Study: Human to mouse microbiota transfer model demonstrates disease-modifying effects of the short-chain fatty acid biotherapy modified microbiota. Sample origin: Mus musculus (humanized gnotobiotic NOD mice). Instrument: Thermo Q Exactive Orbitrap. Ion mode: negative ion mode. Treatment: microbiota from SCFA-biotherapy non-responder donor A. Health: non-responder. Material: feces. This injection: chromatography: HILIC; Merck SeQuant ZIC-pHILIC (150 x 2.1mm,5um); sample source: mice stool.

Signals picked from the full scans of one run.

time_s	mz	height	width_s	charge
641	180.9810	1.2e6	15	-
641	409.1242	1.0e6	11	-
641	248.1126	5.6e5	12	-
641	209.1027	4.6e5	10	-
641	105.0190	4.5e5	28	-
641	278.0769	4.2e5	10	-
641	192.0666	3.0e5	5	-
641	389.1250	2.9e5	5	-
642	167.0016	6.3e5	12	-
642	169.0174	6.3e5	10	-
642	94.0295	6.2e5	19	-
642	164.0019	5.3e5	13	-
642	140.9778	5.0e5	14	-
642	322.1138	4.0e5	20	-
642	158.0821	3.2e5	14	-
643	288.1084	1.3e6	81	-
643	289.1405	8.5e5	15	-
643	376.1606	7.6e5	24	-
643	248.1223	6.4e5	14	-
643	259.0452	4.8e5	14	-
643	223.0815	3.6e5	7	-
643	270.1100	3.4e5	5	-
644	303.0717	1.9e6	19	-
644	185.0566	1.2e6	54	-
644	244.0189	9.8e5	18	-
644	353.1002	5.4e5	9	-
644	316.1510	5.2e5	48	-
644	192.0874	4.6e5	21	-
644	156.0664	3.9e5	14	-
645	151.0397	1.7e6	18	-
645	205.0348	1.2e6	20	-
645	215.0822	1.1e6	14	-
645	197.0561	8.1e5	16	-
645	221.0120	7.2e5	15	-
645	279.1091	6.8e5	19	-
645	136.0401	5.1e5	22	-
645	255.0501	4.5e5	15	-
645	123.0448	4.5e5	26	-
645	281.0881	4.1e5	7	-
646	206.0782	2.6e6	14	-
646	191.0558	1.8e6	102	-
646	141.0303	1.5e6	16	-
646	258.0611	9.2e5	34	-
646	327.1193	9.1e5	12	-
646	145.0503	8.5e5	24	-
646	184.0974	7.3e5	15	-
646	322.0931	5.0e5	19	-
646	211.0614	4.7e5	16	-
646	108.0452	4.6e5	30	-
647	269.0431	2.7e6	15	-
647	229.0184	2.0e6	25	-
647	304.1033	1.4e6	59	-
647	307.0651	1.4e6	16	-
647	180.0662	1.1e6	15	-
647	224.0925	8.8e5	20	-
647	225.0765	8.5e5	19	-
647	188.1005	8.0e5	29	-
647	358.1496	5.9e5	19	-
647	232.0718	5.9e5	7	-
647	398.1078	5.0e5	15	-
647	372.1291	4.3e5	13	-
647	354.1187	3.9e5	9	-
648	242.0222	2.7e6	15	-
648	270.0700	2.6e6	18	-
648	268.0197	2.0e6	15	-
648	435.0800	1.7e6	12	-
648	474.1254	1.6e6	10	-
648	188.0349	1.6e6	15	-
648	438.1031	1.3e6	18	-
648	93.0448	1.1e6	9	-
648	298.1048	7.9e5	14	-
648	134.0607	7.9e5	9	-
648	217.0351	6.3e5	15	-
648	273.1338	6.3e5	25	-
648	384.0929	5.8e5	16	-
648	214.0820	5.7e5	8	-
648	96.9593	5.1e5	7	-
648	140.0432	4.9e5	15	-
648	132.0450	4.7e5	7	-
648	215.1024	4.6e5	28	-
648	142.5425	1.1e6	14	-
648	496.1073	9.1e5	13	-
648	240.0870	8.9e5	20	-
648	248.0772	8.7e5	43	-
648	293.1135	8.5e5	25	-
648	363.1286	8.4e5	19	-
648	433.0883	6.2e5	14	-
648	429.1978	5.4e5	42	-
648	158.0820	4.0e5	14	-
649	274.0927	2.4e6	46	-
649	187.0609	2.2e6	37	-
649	169.0502	1.5e6	16	-
649	428.1186	1.1e6	11	-
649	414.1395	5.7e5	16	-
649	87.0086	5.3e5	55	-
649	118.0292	4.4e5	13	-
649	271.0694	4.4e5	6	-
650	160.0399	2.6e6	16	-
650	476.1185	1.5e6	13	-
650	318.0825	9.2e5	17	-
